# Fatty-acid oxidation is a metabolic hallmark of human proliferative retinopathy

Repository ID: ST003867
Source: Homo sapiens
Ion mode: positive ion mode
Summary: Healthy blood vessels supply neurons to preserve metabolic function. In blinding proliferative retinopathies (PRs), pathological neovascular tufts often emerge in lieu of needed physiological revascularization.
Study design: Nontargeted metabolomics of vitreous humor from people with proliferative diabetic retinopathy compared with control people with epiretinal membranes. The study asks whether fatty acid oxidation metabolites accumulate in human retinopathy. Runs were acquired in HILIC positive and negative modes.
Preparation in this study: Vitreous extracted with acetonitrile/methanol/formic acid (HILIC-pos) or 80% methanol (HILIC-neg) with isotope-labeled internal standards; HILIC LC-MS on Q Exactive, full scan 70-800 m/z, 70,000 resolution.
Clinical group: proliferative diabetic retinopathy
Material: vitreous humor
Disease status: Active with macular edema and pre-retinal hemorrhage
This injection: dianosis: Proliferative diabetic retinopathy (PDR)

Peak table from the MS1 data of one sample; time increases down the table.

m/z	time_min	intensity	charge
114.091	13.55	7.5e5	-
129.102	13.59	8.9e4	-
173.081	13.61	1.0e5	-
214.084	13.63	1.3e5	-
214.084	13.66	1.4e5	-
141.000	13.69	1.1e6	-
114.091	13.69	7.2e5	-
217.107	13.70	8.1e5	-
77.039	13.70	6.0e4	-
173.081	13.81	9.6e4	-
77.039	13.82	5.9e4	-
173.081	13.89	1.0e5	-
125.986	13.92	1.2e6	-
217.107	13.97	8.1e5	-
125.986	13.99	1.2e6	-
149.023	14.01	7.0e5	-
141.000	14.02	1.1e6	-
214.094	14.03	1.2e5	-
77.039	14.03	6.3e4	-
113.964	14.09	3.9e5	-
125.986	14.10	1.2e6	-
149.023	14.11	6.4e5	-
173.081	14.11	9.6e4	-
77.039	14.12	6.8e4	-
214.085	14.16	1.7e5	-
141.000	14.16	1.1e6	-
214.084	14.16	1.3e5	-
195.123	14.21	2.1e5	-
77.039	14.23	6.2e4	-
141.000	14.23	1.0e6	-
173.081	14.23	8.8e4	-
217.107	14.27	7.7e5	-
149.023	14.27	6.6e5	-
173.081	14.27	1.1e5	-
214.085	14.29	1.2e5	-
114.091	14.31	7.1e5	-
173.081	14.33	8.4e4	-
84.960	14.34	3.5e5	-
214.084	14.41	1.2e5	-
149.023	14.42	7.1e5	-
173.081	14.42	1.0e5	-
114.091	14.48	7.5e5	-
217.107	14.48	7.5e5	-
173.081	14.48	1.0e5	-
214.084	14.49	1.3e5	-
214.084	14.53	1.2e5	-
77.039	14.55	5.9e4	-
214.085	14.63	9.3e4	-
173.081	14.65	9.9e4	-
214.084	14.66	1.3e5	-
125.986	14.67	1.2e6	-
214.085	14.74	1.3e5	-
173.081	14.75	9.6e4	-
214.084	14.79	1.3e5	-
77.039	14.82	6.1e4	-
125.986	14.83	1.2e6	-
141.000	14.83	1.1e6	-
114.091	14.83	7.3e5	-
149.023	14.83	7.2e5	-
214.084	14.83	1.4e5	-
173.081	14.83	1.1e5	-
173.081	14.85	9.2e4	-
141.000	14.99	1.1e6	-
113.964	14.99	4.5e5	-
77.039	14.99	6.1e4	-
114.091	15.00	7.0e5	-
149.023	15.00	6.6e5	-
173.081	15.00	1.1e5	-
214.084	15.02	1.3e5	-
173.081	15.03	1.0e5	-
141.000	15.09	1.1e6	-
77.038	15.09	5.9e4	-
84.960	15.12	3.4e5	-
214.084	15.16	1.2e5	-
141.000	15.19	1.1e6	-
149.023	15.24	7.0e5	-
173.081	15.24	8.2e4	-
214.084	15.27	1.2e5	-
173.081	15.28	9.8e4	-
141.000	15.29	9.7e5	-
141.000	15.36	1.1e6	-
128.951	15.37	3.6e5	-
217.107	15.38	8.1e5	-
149.023	15.38	7.1e5	-
214.084	15.38	1.3e5	-
173.081	15.38	9.3e4	-
98.512	15.46	1.1e5	-
173.081	15.56	9.1e4	-
173.081	15.59	8.6e4	-
173.081	15.64	8.3e4	-
125.986	15.65	1.2e6	-
77.039	15.65	6.3e4	-
214.084	15.67	1.3e5	-
173.081	15.69	8.5e4	-
77.039	15.70	6.7e4	-
125.986	15.73	1.2e6	-
214.085	15.73	1.4e5	-
141.000	15.73	1.1e6	-
159.969	15.73	4.2e5	-
173.081	15.76	8.8e4	-
154.990	15.81	2.1e5	-
173.081	15.81	1.1e5	-
113.964	15.85	4.6e5	-
214.084	15.86	1.4e5	-
173.081	15.87	9.8e4	-
113.964	15.97	4.2e5	-
